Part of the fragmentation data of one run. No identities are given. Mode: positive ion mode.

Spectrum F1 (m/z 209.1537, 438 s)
mz,intensity
84.960,337
99.081,352
105.070,310
107.086,368
123.081,691
131.086,571
133.101,475
136.047,248
147.117,463
149.096,315
151.112,280
173.133,891
191.143,822
209.154,999

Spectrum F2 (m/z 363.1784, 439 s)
mz,intensity
107.086,260
109.029,215
121.101,246
167.107,362
197.012,397
285.148,220
299.164,261
317.175,220
323.080,308
327.159,212
329.175,268
345.170,396
347.186,215
363.179,999

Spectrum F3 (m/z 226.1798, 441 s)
mz,intensity
81.070,303
83.086,313
93.070,161
95.086,284
97.101,189
100.112,214
107.086,292
121.101,219
163.148,374
180.175,739
181.159,129
181.178,136
209.153,445
226.180,999

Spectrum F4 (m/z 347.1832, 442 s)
mz,intensity
93.070,139
95.086,152
107.086,144
109.101,140
119.086,191
121.101,143
133.101,155
157.101,154
171.117,177
283.168,157
301.179,151
329.174,276
331.154,145
347.184,999

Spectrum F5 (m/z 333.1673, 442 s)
mz,intensity
95.086,194
107.086,166
119.086,176
133.101,170
145.101,159
157.101,171
171.117,173
185.132,162
255.137,158
269.154,200
287.164,215
315.159,309
316.158,163
333.168,999

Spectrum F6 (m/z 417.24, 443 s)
mz,intensity
271.188,604
272.191,88
417.245,999

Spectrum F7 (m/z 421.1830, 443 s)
mz,intensity
107.085,114
109.064,85
187.111,86
261.108,122
297.147,76
359.184,89
376.293,84
377.279,109
387.178,121
394.304,88
403.171,73
404.289,77
405.189,97
421.181,999

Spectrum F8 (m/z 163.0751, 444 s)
mz,intensity
105.033,999
106.037,101
163.075,254

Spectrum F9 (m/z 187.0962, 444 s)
mz,intensity
83.049,262
95.086,55
101.060,825
102.063,55
111.044,999
112.047,78
129.055,519
130.058,41
141.091,58
147.065,120
169.086,41
187.096,560

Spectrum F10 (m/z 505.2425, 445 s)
mz,intensity
261.109,667
262.113,119
267.120,999
268.124,156

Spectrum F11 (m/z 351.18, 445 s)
mz,intensity
101.060,114
115.076,46
264.934,818
271.169,41
282.944,999
287.950,302
305.960,185
317.175,54
333.169,54
335.148,46
335.185,55
351.178,147

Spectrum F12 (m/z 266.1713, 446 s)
mz,intensity
87.044,9
93.070,8
95.085,9
107.085,9
109.101,9
119.086,8
121.101,10
161.096,9
189.127,9
203.144,8
235.133,15
249.148,18
249.186,14
266.169,999

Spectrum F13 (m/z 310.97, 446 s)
mz,intensity
98.060,48
107.086,49
123.081,54
235.132,66
249.149,44
264.934,817
265.937,92
277.144,52
282.944,999
283.948,109
287.950,93
294.219,147
295.153,58
305.960,71

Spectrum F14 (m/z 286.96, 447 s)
mz,intensity
95.085,40
98.984,999
125.000,639
160.977,540
162.974,274
186.992,60
222.969,238
224.966,458
264.934,75
269.154,47
270.221,187
282.945,80
286.958,374

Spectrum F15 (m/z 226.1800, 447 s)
mz,intensity
81.070,183
83.086,174
93.070,102
95.086,186
97.101,101
100.112,149
107.086,201
111.080,75
121.101,155
163.148,216
180.175,478
181.178,85
208.170,316
226.180,999

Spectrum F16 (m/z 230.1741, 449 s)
mz,intensity
81.069,49
93.069,61
95.084,53
97.064,65
107.084,76
135.117,319
136.120,41
152.143,161
153.127,224
163.112,71
170.154,62
180.138,49
198.149,999
199.152,157

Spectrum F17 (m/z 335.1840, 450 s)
mz,intensity
95.086,225
101.060,478
119.085,206
121.101,213
123.081,196
145.101,206
157.101,201
159.117,247
243.137,221
271.169,320
273.150,239
317.174,271
319.154,242
335.184,999

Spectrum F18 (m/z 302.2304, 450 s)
mz,intensity
98.096,57
101.060,81
146.118,98
198.149,325
199.152,59
261.109,999
262.113,217
302.230,243

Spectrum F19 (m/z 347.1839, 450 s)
mz,intensity
93.070,183
95.086,197
107.086,183
109.101,166
133.101,172
157.101,185
159.117,244
171.116,202
199.112,193
283.169,222
301.180,291
311.163,169
329.175,347
347.185,999

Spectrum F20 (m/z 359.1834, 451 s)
mz,intensity
81.070,109
88.076,130
95.086,98
105.070,106
107.085,114
119.086,89
121.101,90
133.101,83
157.101,92
169.101,83
213.126,88
313.179,114
341.174,147
359.184,999

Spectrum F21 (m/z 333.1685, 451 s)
mz,intensity
81.070,193
107.085,146
119.086,153
135.080,153
145.101,153
157.101,174
171.117,145
213.127,156
269.154,167
273.148,155
287.164,268
315.159,297
315.196,165
333.168,999

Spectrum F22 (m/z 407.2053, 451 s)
mz,intensity
95.086,263
107.086,339
109.065,281
133.101,350
159.117,263
161.096,270
269.153,262
327.159,273
345.169,272
372.187,274
373.202,278
389.195,319
391.171,386
407.210,999

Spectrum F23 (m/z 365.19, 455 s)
mz,intensity
107.085,281
115.075,280
119.086,325
245.117,273
287.163,271
301.179,318
303.158,439
331.153,614
331.191,312
343.112,433
347.185,455
348.188,273
349.164,470
365.195,999

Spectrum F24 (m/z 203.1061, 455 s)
mz,intensity
91.054,36
97.101,22
139.982,24
143.085,25
157.023,58
157.101,33
159.116,27
161.096,81
163.076,41
175.112,25
185.018,43
185.096,524
186.100,74
203.106,999

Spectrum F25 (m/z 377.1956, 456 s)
mz,intensity
107.085,209
123.081,176
159.117,181
171.117,225
183.117,166
297.148,275
313.179,171
315.158,212
343.154,243
343.191,183
359.185,290
361.165,317
361.203,216
377.195,999

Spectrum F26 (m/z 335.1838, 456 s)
mz,intensity
107.086,318
119.086,221
133.101,229
135.080,226
171.116,229
201.091,200
271.169,203
273.149,215
295.069,438
301.143,201
317.175,314
318.176,205
319.154,282
335.183,999

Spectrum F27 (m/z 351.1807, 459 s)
mz,intensity
95.086,319
109.065,351
119.086,337
121.101,391
133.101,336
159.117,317
171.117,316
271.170,326
289.180,332
317.175,527
333.169,431
335.148,415
335.185,519
351.179,999

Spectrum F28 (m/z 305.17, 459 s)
mz,intensity
91.054,256
95.086,235
109.101,188
111.117,233
119.086,251
133.101,192
157.101,179
159.117,199
184.206,219
185.132,188
259.169,191
287.163,356
288.256,177
305.173,999

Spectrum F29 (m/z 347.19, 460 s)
mz,intensity
95.086,712
107.086,610
109.101,597
119.086,729
145.101,586
157.101,681
171.117,707
187.112,591
241.159,707
283.168,864
285.148,703
301.180,718
329.175,999
330.175,624

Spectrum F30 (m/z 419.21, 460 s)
mz,intensity
87.044,229
105.070,145
109.065,157
119.085,176
121.065,194
121.101,212
123.080,201
133.101,97
135.080,146
159.117,150
343.153,147
401.197,95
403.176,183
419.212,999

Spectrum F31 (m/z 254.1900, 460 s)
mz,intensity
198.081,11
214.120,175
219.138,7
225.151,8
254.190,999

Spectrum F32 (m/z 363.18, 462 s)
mz,intensity
107.086,228
157.102,179
171.117,218
197.133,151
257.153,185
285.149,165
299.164,231
301.180,150
327.159,178
329.174,198
345.169,294
346.171,171
347.186,289
363.179,999

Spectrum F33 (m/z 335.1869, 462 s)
mz,intensity
107.086,240
119.086,278
133.101,228
159.117,196
173.096,203
173.133,202
215.107,209
257.153,231
273.149,248
289.179,213
299.164,228
317.174,378
319.154,348
335.184,999

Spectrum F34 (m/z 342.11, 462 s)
mz,intensity
95.086,46
107.085,40
268.978,114
282.046,52
284.026,166
285.008,350
286.010,140
307.154,46
308.061,82
324.093,999
325.094,490

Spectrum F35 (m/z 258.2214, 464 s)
mz,intensity
88.039,512
89.043,23
258.222,999

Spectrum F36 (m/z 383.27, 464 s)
mz,intensity
119.049,293
192.138,999
193.142,158

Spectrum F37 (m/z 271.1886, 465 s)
mz,intensity
81.070,8
87.044,11
95.085,16
107.086,13
109.101,18
119.086,9
149.133,14
157.097,13
201.128,10
219.138,13
225.161,9
254.190,8
255.159,11
271.188,999

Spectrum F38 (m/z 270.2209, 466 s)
mz,intensity
270.221,999

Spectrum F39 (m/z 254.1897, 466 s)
mz,intensity
214.120,547
254.190,999

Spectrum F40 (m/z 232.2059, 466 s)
mz,intensity
119.049,311
173.096,31
192.138,640
215.107,32
232.206,999

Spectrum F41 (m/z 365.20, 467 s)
mz,intensity
87.044,627
101.060,636
107.086,570
117.054,708
119.086,638
121.101,637
133.101,595
157.101,640
159.117,540
303.158,784
331.153,999
343.112,774
347.185,815
349.165,983

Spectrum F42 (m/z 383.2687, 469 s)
mz,intensity
119.049,293
192.138,999
193.142,160

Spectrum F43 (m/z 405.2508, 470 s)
mz,intensity
214.120,999
215.124,144

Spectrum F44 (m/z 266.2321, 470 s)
mz,intensity
75.100,77
99.080,78
101.096,329
115.112,373
117.091,999
118.094,84
165.091,67
173.154,477
174.157,78
175.133,157
207.138,57
235.132,52
249.206,522
250.209,110

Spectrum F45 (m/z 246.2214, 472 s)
mz,intensity
124.087,224
159.117,11
187.111,15
201.127,15
229.123,17
246.221,999

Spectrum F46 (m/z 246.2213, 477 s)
mz,intensity
119.086,8
124.087,207
133.101,10
145.101,9
159.117,9
187.112,14
201.127,9
215.128,12
229.075,21
229.123,14
246.222,999

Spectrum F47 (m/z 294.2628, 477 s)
mz,intensity
97.101,47
101.096,48
107.086,49
115.112,915
116.115,85
117.091,321
173.154,999
174.157,136
249.206,796
250.209,188

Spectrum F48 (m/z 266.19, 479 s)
mz,intensity
97.101,64
101.096,51
115.112,999
116.115,86
117.091,389
173.154,891
174.157,125
249.206,425
250.209,91
266.190,427

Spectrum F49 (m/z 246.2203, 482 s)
mz,intensity
81.070,8
95.085,15
124.087,186
159.117,8
172.955,13
174.128,8
175.135,8
187.112,11
201.127,8
217.013,9
229.123,15
232.037,9
246.221,999

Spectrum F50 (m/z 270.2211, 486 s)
mz,intensity
177.091,5
270.221,999

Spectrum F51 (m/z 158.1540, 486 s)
mz,intensity
102.091,393
103.095,28
158.154,999

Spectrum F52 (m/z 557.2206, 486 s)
mz,intensity
195.063,291
196.066,33
213.073,147
281.099,454
282.102,66
299.109,229
300.111,40
367.136,282
368.140,68
385.147,161
386.151,38
453.173,99
471.183,103
557.220,999

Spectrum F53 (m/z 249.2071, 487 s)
mz,intensity
95.086,271
115.112,521
117.091,398
119.085,422
133.101,347
147.117,308
173.133,395
173.154,265
174.953,484
189.128,229
189.164,601
207.175,440
231.174,999
232.179,226

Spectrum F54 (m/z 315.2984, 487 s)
mz,intensity
95.086,47
99.044,479
102.092,55
109.102,42
158.154,999
159.158,107
275.127,58
297.240,69
298.251,87

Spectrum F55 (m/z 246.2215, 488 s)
mz,intensity
124.087,200
137.060,8
172.956,109
186.127,8
187.112,11
201.128,9
206.190,55
229.123,14
246.222,999

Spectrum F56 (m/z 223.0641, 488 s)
mz,intensity
93.070,225
107.086,186
121.065,137
121.101,130
145.101,136
149.096,118
163.058,136
163.112,209
165.055,180
176.980,122
177.074,118
181.123,214
209.011,129
223.064,999

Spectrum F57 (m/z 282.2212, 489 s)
mz,intensity
99.044,333
101.060,14
107.085,15
133.101,28
135.117,18
167.143,20
173.133,16
191.143,20
233.153,17
282.221,999

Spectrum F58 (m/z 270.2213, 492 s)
mz,intensity
155.070,9
270.221,999

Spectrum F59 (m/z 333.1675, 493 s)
mz,intensity
81.070,143
107.086,171
135.081,152
145.101,169
157.101,165
159.117,178
195.117,151
227.142,148
273.149,153
287.163,164
315.158,210
315.194,169
317.174,173
333.168,999

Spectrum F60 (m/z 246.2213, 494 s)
mz,intensity
124.087,182
206.190,328
229.122,18
246.221,999

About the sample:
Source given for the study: environmental samples
Instrument: Q Exactive
Preparation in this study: Seawater extracted on PPL solid-phase cartridges, eluted with methanol; LC-MS/MS in positive mode on a Q Exactive.
Material: seawater dissolved organic matter
Extract: PPL solid-phase extraction
Method: positive mode
Project: Marine DOM Hawaii K-Bay Survey
Tags: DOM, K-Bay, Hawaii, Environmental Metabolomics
